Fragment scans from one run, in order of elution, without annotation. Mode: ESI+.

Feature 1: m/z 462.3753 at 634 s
M/Z | Abund
---: | ---:
421.351 | 1000
439.364 | 664
440.368 | 533
158.969 | 283
90.985 | 266
289.110 | 250
327.221 | 238
73.967 | 197
369.189 | 197
226.963 | 193
441.363 | 193
445.247 | 193
150.932 | 180
189.016 | 176
443.359 | 164
422.350 | 156
204.139 | 152
277.142 | 152
421.509 | 139
189.043 | 135
423.346 | 135
129.994 | 131

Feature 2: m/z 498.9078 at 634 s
M/Z | Abund
---: | ---:
158.966 | 1000
226.956 | 793
90.976 | 239
496.577 | 173
495.577 | 168
423.405 | 130
159.970 | 128
304.100 | 106
478.479 | 106
320.902 | 93
238.116 | 92
271.158 | 90
157.853 | 89
496.844 | 84
497.246 | 83
298.924 | 76
362.270 | 76
496.476 | 73
129.987 | 72
249.070 | 70
300.885 | 67
390.851 | 67

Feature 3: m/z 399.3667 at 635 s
M/Z | Abund
---: | ---:
97.065 | 1000
129.989 | 843
136.119 | 657
110.066 | 611
129.072 | 602
123.097 | 546
183.069 | 528
197.977 | 519
330.339 | 519
237.165 | 509
109.063 | 500
123.121 | 500
315.272 | 500
122.108 | 491
158.968 | 491
205.156 | 481
297.250 | 481
90.979 | 472
286.200 | 463
326.103 | 435
353.363 | 426
109.098 | 417

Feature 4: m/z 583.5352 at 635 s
M/Z | Abund
---: | ---:
226.954 | 1000
247.247 | 706
265.256 | 565
301.215 | 401
529.507 | 351
283.266 | 347
536.565 | 275
95.100 | 263
97.100 | 260
163.148 | 260
179.070 | 248
266.268 | 248
122.110 | 240
133.105 | 240
164.158 | 237
308.897 | 237
122.960 | 233
157.126 | 233
330.878 | 233
227.207 | 229
310.899 | 225
319.257 | 225

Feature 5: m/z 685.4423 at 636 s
M/Z | Abund
---: | ---:
685.444 | 1000
226.953 | 796
158.966 | 464
151.137 | 332
401.188 | 332
406.868 | 301
683.542 | 296
309.192 | 291
419.216 | 286
441.225 | 286
644.605 | 286
310.204 | 281
218.923 | 275
475.423 | 275
367.190 | 265
424.858 | 265
243.039 | 260
212.974 | 255
200.945 | 250
205.122 | 250
265.953 | 250
313.099 | 250

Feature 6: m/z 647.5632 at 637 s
M/Z | Abund
---: | ---:
647.566 | 1000
200.957 | 164
645.496 | 160
226.956 | 118
443.376 | 105
270.982 | 102
479.210 | 100
389.299 | 98
267.126 | 97
331.295 | 97
645.392 | 97
132.988 | 93
239.957 | 92
135.009 | 90
238.958 | 90
310.930 | 87
368.207 | 85
517.220 | 85
158.963 | 83
282.325 | 83
295.154 | 83
428.983 | 83

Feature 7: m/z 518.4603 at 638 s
M/Z | Abund
---: | ---:
518.457 | 1000
226.955 | 273
158.967 | 238
237.109 | 189
249.155 | 161
515.375 | 158
190.104 | 147
211.088 | 147
447.311 | 145
281.186 | 140
381.185 | 140
429.374 | 133
305.122 | 128
499.434 | 128
193.087 | 124
283.248 | 124
515.429 | 124
200.952 | 121
378.130 | 121
381.311 | 121
253.101 | 119
516.370 | 117

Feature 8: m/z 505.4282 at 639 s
M/Z | Abund
---: | ---:
505.428 | 1000
158.968 | 494
123.043 | 475
503.326 | 462
420.864 | 437
200.950 | 424
183.101 | 411
330.878 | 411
260.085 | 405
379.230 | 405
205.090 | 399
137.058 | 392
374.058 | 386
129.989 | 380
268.262 | 374
226.955 | 361
181.084 | 354
363.252 | 342
236.108 | 323
319.157 | 310
324.332 | 304
419.367 | 297

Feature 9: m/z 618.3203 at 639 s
M/Z | Abund
---: | ---:
521.229 | 1000
523.230 | 590
522.234 | 549
333.070 | 448
315.062 | 284
577.289 | 127
335.071 | 121
334.077 | 102
524.241 | 97
579.286 | 83
616.542 | 67
158.965 | 64
219.255 | 64
521.114 | 62
524.235 | 62
578.317 | 57
181.089 | 56
318.054 | 54
256.073 | 53
319.065 | 53
520.188 | 52
615.612 | 51

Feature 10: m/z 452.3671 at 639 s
M/Z | Abund
---: | ---:
187.040 | 1000
452.366 | 675
387.165 | 532
281.105 | 516
187.070 | 484
301.151 | 460
107.085 | 452
413.276 | 421
450.199 | 421
109.103 | 405
424.366 | 405
188.081 | 389
343.132 | 389
261.145 | 373
135.122 | 365
293.178 | 365
146.108 | 357
317.198 | 357
393.196 | 357
450.301 | 357
337.156 | 341
393.235 | 341

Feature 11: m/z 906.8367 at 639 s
M/Z | Abund
---: | ---:
430.919 | 1000
498.907 | 753
494.580 | 439
566.880 | 425
226.951 | 382
362.933 | 311
702.866 | 311
363.938 | 286
270.978 | 279
295.955 | 236
397.231 | 232
244.926 | 214
245.144 | 200
463.912 | 196
570.988 | 193
227.954 | 189
369.151 | 189
388.314 | 186
279.127 | 182
499.927 | 182
703.146 | 182
739.257 | 182

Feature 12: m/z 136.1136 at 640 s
M/Z | Abund
---: | ---:
121.090 | 1000
136.114 | 503
120.082 | 456
106.065 | 234
134.098 | 99
122.089 | 96
119.070 | 91
107.077 | 83
104.059 | 78
93.060 | 74
117.054 | 65
108.083 | 54
124.077 | 53
116.049 | 50
105.046 | 49
92.049 | 47
94.065 | 42
72.079 | 31
127.890 | 31
73.017 | 27
125.146 | 17
120.923 | 16

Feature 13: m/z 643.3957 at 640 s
M/Z | Abund
---: | ---:
643.397 | 1000
265.974 | 79
148.044 | 63
437.229 | 59
226.955 | 57
150.128 | 56
641.494 | 53
216.922 | 46
365.235 | 46
445.339 | 46
341.206 | 45
603.388 | 45
630.355 | 45
515.899 | 44
606.903 | 42
269.110 | 40
439.179 | 40
463.839 | 40
556.839 | 40
309.161 | 40
391.855 | 40
579.537 | 39

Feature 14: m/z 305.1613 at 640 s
M/Z | Abund
---: | ---:
305.161 | 1000
212.236 | 819
91.057 | 514
263.166 | 417
241.048 | 368
271.188 | 326
292.102 | 285
302.202 | 194

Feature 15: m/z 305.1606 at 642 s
M/Z | Abund
---: | ---:
212.240 | 1000
305.161 | 917
303.206 | 479
190.109 | 312
277.139 | 229
277.185 | 167
91.053 | 160
277.245 | 146
148.863 | 42

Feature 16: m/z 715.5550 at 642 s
M/Z | Abund
---: | ---:
647.566 | 1000
648.567 | 742
649.573 | 236
226.956 | 205
158.963 | 162
715.551 | 123
450.985 | 120
403.296 | 107
442.413 | 98
712.443 | 92
545.337 | 88
337.145 | 85
444.001 | 85
310.923 | 83
466.864 | 83
243.935 | 82
190.925 | 80
239.972 | 80
255.214 | 79
554.489 | 79
343.006 | 77
648.820 | 77

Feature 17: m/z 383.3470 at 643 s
M/Z | Abund
---: | ---:
383.347 | 1000
187.125 | 680
368.325 | 224
188.127 | 117
369.325 | 79
213.139 | 64
174.115 | 51
199.130 | 42
200.134 | 42
186.125 | 36
187.163 | 34
216.163 | 34
188.152 | 29
145.075 | 29
215.158 | 29
173.115 | 27
323.191 | 26
367.318 | 26
255.121 | 25
201.131 | 24
298.315 | 24
381.286 | 23

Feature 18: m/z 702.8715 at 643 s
M/Z | Abund
---: | ---:
226.954 | 1000
158.967 | 210
634.447 | 191
362.928 | 187
294.943 | 157
699.506 | 90
363.939 | 81
700.513 | 79
226.894 | 76
634.528 | 65
221.122 | 64
242.931 | 61
228.953 | 58
235.131 | 58
135.004 | 56
431.356 | 56
454.054 | 56
567.882 | 55
700.447 | 53
200.967 | 52
372.186 | 52
559.571 | 52

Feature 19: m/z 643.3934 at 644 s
M/Z | Abund
---: | ---:
643.399 | 1000
641.553 | 682
158.962 | 540
132.991 | 386
640.625 | 375
310.937 | 358
514.896 | 358
284.257 | 341
123.042 | 330
243.946 | 324
226.956 | 318
572.225 | 318
265.956 | 312
378.912 | 312
472.429 | 312
402.852 | 301
573.459 | 290
640.516 | 284
237.965 | 267
612.899 | 267
304.997 | 250
330.915 | 250

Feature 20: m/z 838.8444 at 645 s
M/Z | Abund
---: | ---:
430.917 | 1000
226.952 | 670
362.928 | 484
294.937 | 323
216.924 | 236
158.965 | 192
495.567 | 189
634.454 | 180
566.900 | 171
701.523 | 171
634.920 | 164
411.159 | 156
498.901 | 152
634.885 | 150
123.044 | 140
205.088 | 135
494.569 | 135
362.975 | 131
430.993 | 131
836.616 | 126
431.922 | 124
701.504 | 124

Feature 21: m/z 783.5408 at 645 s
M/Z | Abund
---: | ---:
647.563 | 1000
648.573 | 483
226.953 | 469
381.297 | 372
398.895 | 203
781.626 | 174
261.181 | 164
150.126 | 159
158.965 | 150
379.928 | 150
183.093 | 145
436.222 | 145
536.865 | 133
723.513 | 133
214.184 | 130
336.944 | 130
129.992 | 128
700.510 | 128
184.074 | 126
488.834 | 126
378.951 | 123
495.569 | 118

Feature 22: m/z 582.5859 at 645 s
M/Z | Abund
---: | ---:
582.590 | 1000
298.312 | 516
158.965 | 359
311.296 | 285
226.955 | 238
243.937 | 233
106.949 | 230
299.319 | 230
157.119 | 181
314.891 | 181
150.131 | 175
242.933 | 173
268.292 | 173
270.300 | 167
242.002 | 147
174.939 | 144
312.297 | 144
492.559 | 144
240.928 | 141
240.986 | 136
329.259 | 136
200.958 | 131

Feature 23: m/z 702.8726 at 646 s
M/Z | Abund
---: | ---:
226.955 | 1000
362.930 | 211
699.499 | 140
294.943 | 118
638.498 | 92
645.374 | 89
158.964 | 87
637.489 | 86
634.454 | 83
700.511 | 83
345.243 | 73
430.918 | 70
364.943 | 57
540.801 | 48
343.224 | 48
670.406 | 48
295.945 | 45
235.109 | 45
157.104 | 43
228.957 | 43
333.199 | 43
434.889 | 43

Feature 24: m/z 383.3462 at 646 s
M/Z | Abund
---: | ---:
383.348 | 1000
187.124 | 777
199.122 | 284
368.328 | 180
213.137 | 162
200.133 | 159
178.100 | 104
109.105 | 100
173.115 | 100
188.126 | 100
215.155 | 96
135.085 | 93
172.101 | 93
181.036 | 88
256.197 | 88
381.236 | 88
123.041 | 82
177.158 | 82
213.160 | 80
161.133 | 79
253.722 | 79
369.315 | 79

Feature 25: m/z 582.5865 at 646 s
M/Z | Abund
---: | ---:
582.588 | 1000
298.315 | 649
311.298 | 562
312.897 | 153
226.956 | 149
158.968 | 143
223.100 | 143
282.316 | 143
312.303 | 140
433.815 | 136
416.897 | 132
388.157 | 128
254.296 | 125
270.294 | 125
580.343 | 125
270.975 | 123
380.879 | 123
243.937 | 121
254.146 | 121
309.007 | 117
366.434 | 117
414.179 | 117

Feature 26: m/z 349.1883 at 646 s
M/Z | Abund
---: | ---:
202.120 | 1000
136.112 | 877
132.991 | 789
185.129 | 684
293.140 | 649
318.194 | 474

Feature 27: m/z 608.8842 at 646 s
M/Z | Abund
---: | ---:
200.955 | 1000
135.004 | 257
607.374 | 191
270.981 | 178
265.964 | 171
339.140 | 158
167.070 | 155
268.960 | 153
285.272 | 153
219.937 | 150
226.958 | 150
394.396 | 150
606.614 | 150
111.117 | 148
201.956 | 140
265.071 | 140
340.350 | 140
90.977 | 135
97.106 | 135
346.147 | 132
419.208 | 132
336.939 | 127

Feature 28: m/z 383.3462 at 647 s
M/Z | Abund
---: | ---:
383.345 | 1000
187.125 | 896
368.322 | 379
178.166 | 293
188.127 | 293
174.119 | 289
326.261 | 216
108.051 | 203
255.121 | 203
292.170 | 190
187.157 | 181
194.087 | 181
112.110 | 177
199.124 | 155
338.144 | 151
186.111 | 99
136.121 | 78

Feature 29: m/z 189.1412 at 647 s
M/Z | Abund
---: | ---:
149.121 | 1000
134.096 | 670
146.096 | 285
135.098 | 252
91.053 | 196
158.101 | 196
160.101 | 190
120.082 | 187
131.081 | 166
174.114 | 140
132.086 | 134
133.089 | 128
151.130 | 110
187.119 | 62
149.145 | 59
174.151 | 36
87.060 | 18

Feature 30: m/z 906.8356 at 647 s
M/Z | Abund
---: | ---:
362.926 | 1000
430.917 | 950
226.954 | 793
498.911 | 732
494.570 | 394
634.878 | 384
216.921 | 369
279.117 | 364
702.873 | 359
648.593 | 344
733.753 | 313
749.072 | 313
279.163 | 298
355.158 | 293
448.234 | 293
158.968 | 268
294.942 | 268
194.123 | 258
203.027 | 258
432.932 | 258
728.743 | 258
773.563 | 258

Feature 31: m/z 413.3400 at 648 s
M/Z | Abund
---: | ---:
150.130 | 1000
151.132 | 719
123.044 | 452
343.187 | 352
123.124 | 256
110.103 | 246
410.445 | 246
116.053 | 231
299.161 | 226
255.220 | 221
371.165 | 216
373.235 | 216
196.975 | 206
249.111 | 201
135.108 | 196
349.971 | 176
384.218 | 176
144.929 | 171
140.958 | 101
325.101 | 101
312.357 | 75

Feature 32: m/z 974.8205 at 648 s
M/Z | Abund
---: | ---:
566.903 | 1000
226.955 | 818
265.969 | 507
430.924 | 445
495.579 | 349
226.790 | 321
270.978 | 302
440.230 | 302
498.910 | 297
570.912 | 292
243.946 | 287
844.751 | 282
106.951 | 278
657.845 | 278
353.150 | 268
481.343 | 249
592.884 | 249
500.925 | 239
150.129 | 234
838.458 | 234
840.529 | 230
158.965 | 225

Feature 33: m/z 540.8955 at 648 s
M/Z | Abund
---: | ---:
200.955 | 1000
235.097 | 486
222.206 | 442
366.910 | 435
503.833 | 427
135.006 | 391
206.893 | 384
538.549 | 370
538.604 | 370
270.980 | 362
237.106 | 355
282.325 | 355
265.969 | 348
158.963 | 341
249.105 | 341
321.148 | 341
226.961 | 333
250.127 | 333
321.244 | 333
501.348 | 333
413.341 | 326
464.542 | 326

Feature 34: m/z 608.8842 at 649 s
M/Z | Abund
---: | ---:
200.956 | 1000
265.966 | 497
569.379 | 344
226.952 | 303
336.929 | 259
141.164 | 255
125.132 | 241
534.806 | 214
200.902 | 201
254.292 | 197
541.338 | 197
129.991 | 194
243.946 | 187
268.944 | 180
565.632 | 173
142.962 | 170
468.376 | 167
450.795 | 160
547.360 | 153
193.090 | 150
335.146 | 146
399.213 | 146

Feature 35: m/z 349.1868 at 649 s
M/Z | Abund
---: | ---:
349.191 | 1000
145.073 | 658
150.126 | 323
333.116 | 304
179.113 | 209
307.916 | 152

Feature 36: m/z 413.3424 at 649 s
M/Z | Abund
---: | ---:
150.124 | 1000
201.154 | 422
217.156 | 416
197.076 | 409
255.128 | 383
109.065 | 364
177.132 | 357
300.278 | 344
411.441 | 344
189.016 | 338
205.196 | 331
228.233 | 312
411.354 | 312
373.173 | 299
178.166 | 292
261.126 | 292
345.247 | 292
177.163 | 286
268.305 | 286
162.946 | 260
219.804 | 247
341.214 | 240

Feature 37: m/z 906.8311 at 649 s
M/Z | Abund
---: | ---:
430.919 | 1000
494.571 | 900
566.900 | 519
495.580 | 486
362.932 | 419
498.900 | 386
431.925 | 361
226.954 | 299
284.912 | 286
703.563 | 278
336.926 | 261
839.508 | 241
635.883 | 228
839.611 | 224
200.950 | 216
265.958 | 216
647.570 | 216
702.872 | 216
570.879 | 208
501.887 | 203
294.949 | 199
362.990 | 199

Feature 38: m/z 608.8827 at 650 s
M/Z | Abund
---: | ---:
200.954 | 1000
226.954 | 531
336.940 | 307
158.966 | 304
311.302 | 242
197.128 | 218
129.985 | 212
176.063 | 212
165.090 | 203
569.401 | 180
606.398 | 177
265.969 | 174
329.179 | 174
230.935 | 168
447.922 | 165
494.564 | 159
554.400 | 159
556.848 | 153
576.380 | 153
130.992 | 147
606.511 | 147
129.052 | 145

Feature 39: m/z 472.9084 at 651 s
M/Z | Abund
---: | ---:
435.366 | 1000
200.955 | 710
453.377 | 411
413.385 | 216
471.341 | 193
124.044 | 115
315.937 | 115
453.308 | 103
123.047 | 99
327.182 | 99
330.162 | 96
211.096 | 92
270.985 | 90
283.121 | 89
336.915 | 89
471.262 | 89
137.059 | 87
138.062 | 87
226.955 | 87
425.224 | 87
158.965 | 85
471.383 | 85

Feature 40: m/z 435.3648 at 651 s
M/Z | Abund
---: | ---:
435.359 | 1000
301.172 | 426
266.973 | 419
158.965 | 412
150.131 | 399
389.310 | 358
433.384 | 358
277.195 | 351
129.992 | 304
269.215 | 291
333.185 | 291
305.143 | 284
417.250 | 284
347.225 | 277
433.286 | 277
375.190 | 270
151.128 | 263
321.205 | 257
371.165 | 257
320.186 | 236
231.093 | 230
175.000 | 223

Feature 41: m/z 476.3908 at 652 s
M/Z | Abund
---: | ---:
435.364 | 1000
453.375 | 334
436.367 | 247
454.374 | 215
135.004 | 189
293.147 | 70
473.337 | 58
408.114 | 56
420.268 | 54
379.218 | 52
156.132 | 51
199.090 | 51
400.228 | 50
254.905 | 48
277.189 | 48
298.914 | 48
419.317 | 48
139.079 | 47
200.956 | 47
158.968 | 46
435.724 | 45
437.371 | 45

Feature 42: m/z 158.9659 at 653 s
M/Z | Abund
---: | ---:
146.086 | 1000
104.051 | 682
131.060 | 558
147.906 | 195

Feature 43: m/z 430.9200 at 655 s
M/Z | Abund
---: | ---:
158.966 | 1000
226.954 | 530
397.388 | 153
159.973 | 129
231.216 | 111
142.952 | 106
219.099 | 104
235.103 | 102
90.977 | 99
229.203 | 95
136.126 | 93
137.133 | 93
311.292 | 93
415.237 | 93
227.032 | 92
235.241 | 88
367.261 | 88
123.042 | 86
429.164 | 86
123.119 | 84
135.117 | 84
202.168 | 84

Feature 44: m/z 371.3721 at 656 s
M/Z | Abund
---: | ---:
135.118 | 1000
95.088 | 530
178.169 | 427
191.192 | 402
261.258 | 378
183.063 | 366
163.154 | 360
204.182 | 354
211.090 | 329
109.105 | 311
121.105 | 305
197.079 | 305
369.430 | 305
107.088 | 299
123.115 | 293
164.157 | 281
216.998 | 274
210.083 | 256
97.102 | 250
96.091 | 244
149.134 | 238
282.275 | 238

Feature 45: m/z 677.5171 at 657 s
M/Z | Abund
---: | ---:
677.517 | 1000
200.954 | 430
336.937 | 398
268.941 | 236
265.969 | 201
294.950 | 199
479.359 | 194
226.955 | 164
165.085 | 131
675.580 | 131
150.124 | 124
358.869 | 124
242.931 | 120
673.651 | 116
329.118 | 114
137.068 | 111
553.772 | 111
361.271 | 109
360.760 | 105
674.589 | 105
359.257 | 103
354.940 | 102

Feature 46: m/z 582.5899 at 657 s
M/Z | Abund
---: | ---:
582.590 | 1000
298.313 | 326
311.297 | 269
299.315 | 242
226.953 | 171
200.955 | 140
330.890 | 131
242.929 | 125
519.286 | 113
270.271 | 110
312.302 | 110
280.285 | 102
304.246 | 96
305.247 | 96
419.844 | 96
264.268 | 94
268.272 | 94
135.004 | 93
240.980 | 91
237.109 | 87
521.601 | 87
280.932 | 85

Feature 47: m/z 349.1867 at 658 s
M/Z | Abund
---: | ---:
349.185 | 1000
291.225 | 231
347.262 | 223
147.091 | 199
179.073 | 191
175.037 | 183
164.929 | 163
280.039 | 104
211.024 | 64

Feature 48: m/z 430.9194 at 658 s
M/Z | Abund
---: | ---:
158.966 | 1000
90.976 | 203
226.954 | 196
224.986 | 113
228.953 | 102
107.087 | 100
159.970 | 100
428.315 | 100
158.995 | 92
428.455 | 92
160.971 | 91
319.186 | 86
135.120 | 79
301.251 | 79
179.100 | 78
149.135 | 75
161.128 | 71
311.310 | 70
370.265 | 65
181.087 | 60
330.328 | 60
300.875 | 58

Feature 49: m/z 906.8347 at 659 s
M/Z | Abund
---: | ---:
362.935 | 1000
430.918 | 952
226.953 | 719
498.903 | 591
566.901 | 449
494.576 | 270
158.965 | 227
634.884 | 213
682.850 | 182
242.927 | 179
267.132 | 170
409.296 | 168
294.939 | 165
767.513 | 165
872.826 | 162
159.008 | 159
281.184 | 156
495.581 | 153
634.922 | 153
700.506 | 153
747.771 | 153
324.147 | 151

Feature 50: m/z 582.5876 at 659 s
M/Z | Abund
---: | ---:
582.589 | 1000
298.313 | 493
158.969 | 374
299.320 | 344
311.298 | 303
226.953 | 219
135.006 | 213
308.910 | 148
243.947 | 146
332.934 | 146
189.164 | 140
177.169 | 138
247.127 | 138
435.886 | 134
269.314 | 131
524.516 | 129
118.075 | 125
566.585 | 123
239.210 | 119
579.499 | 119
184.207 | 117
282.315 | 117

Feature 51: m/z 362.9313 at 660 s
M/Z | Abund
---: | ---:
158.967 | 1000
226.956 | 687
90.975 | 631
361.188 | 363
317.208 | 313
219.144 | 307
193.021 | 291
282.873 | 262
361.229 | 262
361.271 | 262
323.105 | 257
169.052 | 223
360.205 | 218
230.068 | 207
358.115 | 156
165.088 | 123

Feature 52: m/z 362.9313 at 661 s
M/Z | Abund
---: | ---:
158.965 | 1000
226.955 | 466
90.979 | 339
176.975 | 246
195.175 | 199
178.980 | 191
262.156 | 186
179.076 | 178
329.165 | 178
347.214 | 157
360.927 | 144
305.264 | 127
307.141 | 123
361.350 | 72

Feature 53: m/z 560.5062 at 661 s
M/Z | Abund
---: | ---:
560.509 | 1000
226.959 | 156
299.923 | 77
358.858 | 73
290.892 | 71
491.460 | 70
290.920 | 66
240.928 | 65
398.876 | 61
386.919 | 60
158.968 | 58
543.521 | 58
218.921 | 57
529.105 | 57
513.799 | 56
242.921 | 55
257.077 | 55
423.231 | 55
558.477 | 55
209.083 | 53
555.187 | 51
375.152 | 50

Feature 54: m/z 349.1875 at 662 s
M/Z | Abund
---: | ---:
349.184 | 1000
347.251 | 209
347.140 | 205
221.125 | 177
242.057 | 173
191.178 | 157
308.217 | 122
332.226 | 122
292.238 | 118
326.214 | 24

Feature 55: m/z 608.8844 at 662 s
M/Z | Abund
---: | ---:
200.954 | 1000
606.546 | 951
226.954 | 605
265.968 | 419
270.976 | 231
129.987 | 219
195.111 | 210
528.871 | 207
158.965 | 201
336.933 | 188
150.124 | 179
197.972 | 167
135.001 | 161
260.130 | 161
284.284 | 161
539.330 | 161
268.275 | 155
286.951 | 152
588.826 | 152
331.277 | 149
596.818 | 149
607.374 | 149

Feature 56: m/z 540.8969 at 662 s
M/Z | Abund
---: | ---:
264.271 | 1000
200.956 | 812
236.241 | 607
158.964 | 432
135.004 | 381
282.286 | 305
237.238 | 236
265.274 | 224
129.052 | 211
253.268 | 208
337.935 | 187
132.984 | 175
130.997 | 172
239.244 | 172
252.268 | 172
129.990 | 163
264.313 | 160
156.130 | 151
196.981 | 151
226.951 | 151
267.123 | 151
482.531 | 151

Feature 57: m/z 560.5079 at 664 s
M/Z | Abund
---: | ---:
560.510 | 1000
158.966 | 309
200.952 | 178
169.049 | 163
177.089 | 151
377.229 | 148
289.018 | 141
123.095 | 138
264.278 | 138
377.271 | 138
330.878 | 133
498.238 | 133
137.119 | 131
218.917 | 128
558.470 | 128
226.954 | 123
282.278 | 123
518.320 | 123
227.963 | 121
240.909 | 121
389.244 | 121
228.968 | 118

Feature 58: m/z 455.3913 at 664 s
M/Z | Abund
---: | ---:
187.037 | 1000
398.393 | 560
397.388 | 511
134.101 | 440
416.417 | 408
184.893 | 391
123.116 | 342
304.319 | 342
131.086 | 332
123.040 | 326
239.081 | 326
95.089 | 321
243.213 | 315
189.161 | 304
385.198 | 304
105.072 | 293
147.118 | 293
147.142 | 293
135.004 | 277
285.016 | 277
322.154 | 277
389.263 | 277

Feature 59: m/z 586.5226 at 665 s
M/Z | Abund
---: | ---:
586.527 | 1000
226.955 | 969
158.964 | 706
583.725 | 419
177.060 | 394
211.099 | 369
178.097 | 363
305.132 | 356
312.304 | 356
366.921 | 356
197.971 | 344
381.236 | 344
584.624 | 344
519.481 | 337
269.267 | 331
513.357 | 331
584.382 | 331
175.958 | 325
301.223 | 325
584.300 | 325
109.103 | 319
318.138 | 319

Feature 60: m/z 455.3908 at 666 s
M/Z | Abund
---: | ---:
397.391 | 1000
137.131 | 473
190.170 | 468
123.126 | 314
133.099 | 286
189.161 | 268
121.098 | 259
165.129 | 255
278.303 | 255
279.896 | 236
153.015 | 232
233.121 | 232
147.116 | 223
105.072 | 218
187.047 | 218
250.111 | 218
413.260 | 218
138.069 | 214
269.133 | 214
269.166 | 214
398.382 | 214
207.214 | 209

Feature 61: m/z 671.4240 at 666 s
M/Z | Abund
---: | ---:
671.424 | 1000
488.838 | 432
207.096 | 328
140.972 | 321
265.967 | 288
669.538 | 284
379.249 | 277
181.087 | 232
242.927 | 229
223.094 | 225
528.789 | 225
294.947 | 210
460.105 | 210
327.232 | 207
328.234 | 207
209.149 | 199
397.235 | 199
295.185 | 196
402.848 | 196
266.957 | 192
235.140 | 188
261.142 | 188

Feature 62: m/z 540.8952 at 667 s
M/Z | Abund
---: | ---:
200.955 | 1000
129.989 | 658
226.947 | 451
522.597 | 262
210.042 | 253
242.242 | 253
489.838 | 249
267.061 | 232
293.175 | 232
138.064 | 219
158.964 | 219
266.268 | 219
309.182 | 207
404.015 | 203
471.288 | 203
123.042 | 198
135.005 | 198
270.984 | 194
161.128 | 190
197.974 | 181
201.957 | 181
265.966 | 181

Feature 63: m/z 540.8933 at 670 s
M/Z | Abund
---: | ---:
200.954 | 1000
135.003 | 386
129.987 | 329
158.965 | 299
226.948 | 260
264.285 | 210
474.317 | 183
254.280 | 171
150.133 | 165
210.230 | 162
204.043 | 153
162.049 | 150
538.295 | 150
160.079 | 147
271.113 | 147
310.853 | 138
538.415 | 138
265.959 | 135
228.956 | 126
365.851 | 126
538.337 | 126
265.282 | 123
